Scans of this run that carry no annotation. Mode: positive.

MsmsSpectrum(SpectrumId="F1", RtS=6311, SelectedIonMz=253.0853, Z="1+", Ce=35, ions=[(129.070, 13), (145.126, 12), (151.048, 96), (197.056, 24), (209.108, 13), (210.152, 19), (211.844, 100), (212.910, 36), (225.101, 91), (226.181, 17), (229.909, 20), (234.975, 29), (238.144, 31), (238.996, 10)])

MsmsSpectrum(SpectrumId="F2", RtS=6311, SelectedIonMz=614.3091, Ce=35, ions=[(570.146, 12), (572.592, 100), (573.226, 20), (573.858, 28), (579.331, 19), (590.210, 49), (591.076, 16), (593.063, 14), (595.498, 31), (596.128, 13), (598.683, 18), (599.394, 13), (603.591, 15), (605.005, 31)])

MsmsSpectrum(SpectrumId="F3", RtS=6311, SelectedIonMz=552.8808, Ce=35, ions=[(409.108, 37), (464.203, 29), (506.727, 37), (508.313, 59), (511.786, 100), (517.355, 25), (524.117, 29), (532.142, 26), (532.761, 19), (534.298, 70), (535.026, 56), (539.050, 40), (539.862, 31), (541.751, 17)])

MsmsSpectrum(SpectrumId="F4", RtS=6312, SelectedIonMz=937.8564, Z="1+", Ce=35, ions=[(431.160, 48), (588.449, 38), (595.383, 24), (651.334, 71), (822.702, 59), (825.553, 22), (849.119, 31), (892.275, 28), (893.391, 21), (917.748, 100), (928.830, 92)])

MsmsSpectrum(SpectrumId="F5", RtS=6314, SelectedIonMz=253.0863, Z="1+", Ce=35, ions=[(129.114, 14), (144.988, 9), (151.020, 100), (152.017, 10), (183.069, 6), (197.025, 8), (209.064, 16), (210.055, 23), (211.859, 42), (212.980, 9), (225.068, 72), (226.052, 6), (234.848, 33), (238.056, 20)])

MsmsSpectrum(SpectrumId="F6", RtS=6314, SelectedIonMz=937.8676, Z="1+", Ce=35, ions=[(295.086, 61), (417.258, 83), (431.075, 98), (435.348, 71), (625.956, 67), (833.637, 55), (838.447, 44), (855.734, 64), (890.298, 45), (894.594, 65), (896.635, 100), (901.354, 64), (913.057, 53), (919.363, 83)])

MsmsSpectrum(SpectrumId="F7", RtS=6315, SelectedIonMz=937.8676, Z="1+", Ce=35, ions=[(417.151, 100), (418.288, 22), (431.185, 27), (435.178, 14), (736.498, 19), (737.682, 13), (825.516, 13), (849.123, 19), (867.331, 14), (895.395, 19), (897.440, 19), (909.718, 36), (920.424, 33), (928.303, 37)])

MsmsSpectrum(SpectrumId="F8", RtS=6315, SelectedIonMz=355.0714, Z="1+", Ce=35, ions=[(266.987, 100), (285.003, 14), (311.122, 4), (312.676, 5), (313.734, 50), (326.353, 12), (327.102, 9), (331.049, 8), (331.852, 11), (336.369, 4), (336.998, 12), (337.913, 7), (339.114, 14)])

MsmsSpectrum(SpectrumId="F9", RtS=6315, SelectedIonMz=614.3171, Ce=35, ions=[(559.634, 16), (568.019, 14), (571.004, 29), (572.700, 41), (586.000, 14), (590.350, 26), (591.919, 37), (593.033, 48), (595.963, 100), (596.779, 17), (598.715, 29), (599.646, 17), (602.627, 22), (605.066, 18)])

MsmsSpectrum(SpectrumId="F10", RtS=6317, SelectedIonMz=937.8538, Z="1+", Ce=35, ions=[(417.272, 100), (430.700, 21), (433.254, 12), (685.735, 38), (794.067, 15), (837.454, 12), (857.254, 13), (901.062, 25), (903.094, 14), (905.666, 31), (907.970, 40), (909.467, 42), (911.553, 22), (922.696, 45)])

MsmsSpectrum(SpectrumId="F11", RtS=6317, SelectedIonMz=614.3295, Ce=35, ions=[(523.320, 31), (541.859, 28), (570.937, 23), (572.281, 26), (572.951, 71), (573.674, 60), (577.387, 28), (584.101, 39), (585.363, 49), (593.963, 32), (595.770, 100), (596.615, 70), (599.204, 58), (604.790, 43)])

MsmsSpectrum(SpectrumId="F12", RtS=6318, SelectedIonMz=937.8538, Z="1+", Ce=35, ions=[(417.165, 100), (430.940, 65), (811.173, 34), (821.711, 29), (874.955, 22), (889.881, 45), (893.369, 27), (894.676, 20), (897.043, 22), (920.218, 19), (921.053, 19), (923.841, 56), (924.659, 21), (926.918, 20)])

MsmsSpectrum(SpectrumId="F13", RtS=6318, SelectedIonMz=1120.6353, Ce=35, ions=[(644.143, 42), (721.538, 30), (790.084, 40), (860.138, 38), (1030.506, 14), (1058.791, 75), (1061.459, 26), (1077.414, 67), (1078.068, 59), (1079.121, 85), (1093.222, 22), (1106.476, 100), (1111.924, 66), (1115.604, 97)])

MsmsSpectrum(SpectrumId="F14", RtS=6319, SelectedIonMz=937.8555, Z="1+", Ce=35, ions=[(417.153, 100), (434.838, 17), (496.150, 18), (615.685, 27), (849.931, 26), (891.454, 26), (893.489, 18), (899.922, 24), (909.746, 22), (911.211, 18), (914.190, 23), (919.202, 31), (920.168, 27), (922.414, 19)])

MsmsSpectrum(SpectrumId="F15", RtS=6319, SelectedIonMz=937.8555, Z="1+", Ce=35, ions=[(417.077, 100), (418.141, 12), (430.850, 22), (431.657, 13), (435.141, 34), (684.514, 14), (770.716, 16), (847.751, 15), (864.481, 13), (866.397, 25), (890.003, 11), (892.509, 25), (905.128, 10), (920.631, 20)])

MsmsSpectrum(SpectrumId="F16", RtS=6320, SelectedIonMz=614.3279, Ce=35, ions=[(523.775, 14), (567.711, 15), (572.692, 14), (573.650, 12), (587.649, 16), (593.333, 15), (595.777, 100), (596.784, 30), (599.068, 18), (601.846, 18), (603.124, 29), (604.889, 28), (606.529, 16), (609.265, 15)])

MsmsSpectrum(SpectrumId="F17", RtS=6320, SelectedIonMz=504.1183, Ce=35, ions=[(238.131, 23), (266.099, 31), (395.212, 54), (411.031, 7), (460.459, 19), (462.976, 17), (475.314, 13), (476.254, 10), (477.318, 7), (483.863, 8), (485.225, 9), (486.196, 100), (487.220, 36), (489.351, 11)])

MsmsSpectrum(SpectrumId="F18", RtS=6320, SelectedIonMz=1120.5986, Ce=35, ions=[(921.490, 18), (1041.479, 100), (1074.038, 61), (1105.941, 36)])

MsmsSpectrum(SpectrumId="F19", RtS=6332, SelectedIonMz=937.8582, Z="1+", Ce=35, ions=[(417.279, 100), (418.296, 30), (431.196, 57), (432.235, 24), (792.492, 31), (836.933, 22), (848.580, 23), (884.426, 27), (894.521, 96), (901.578, 18), (920.385, 50), (923.127, 48), (923.745, 19), (931.099, 21)])

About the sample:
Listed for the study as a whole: Petroselinum crispum, blank sample
Acquired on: LTQ-FT (Thermo Fisher Scientific)
Run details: organism: Petroselinum crispum; cultivar: Paramount; tissue: shoot; treatment: cultivation shelf grown, 15N labeled
Study: LC-MS analysis of parsley
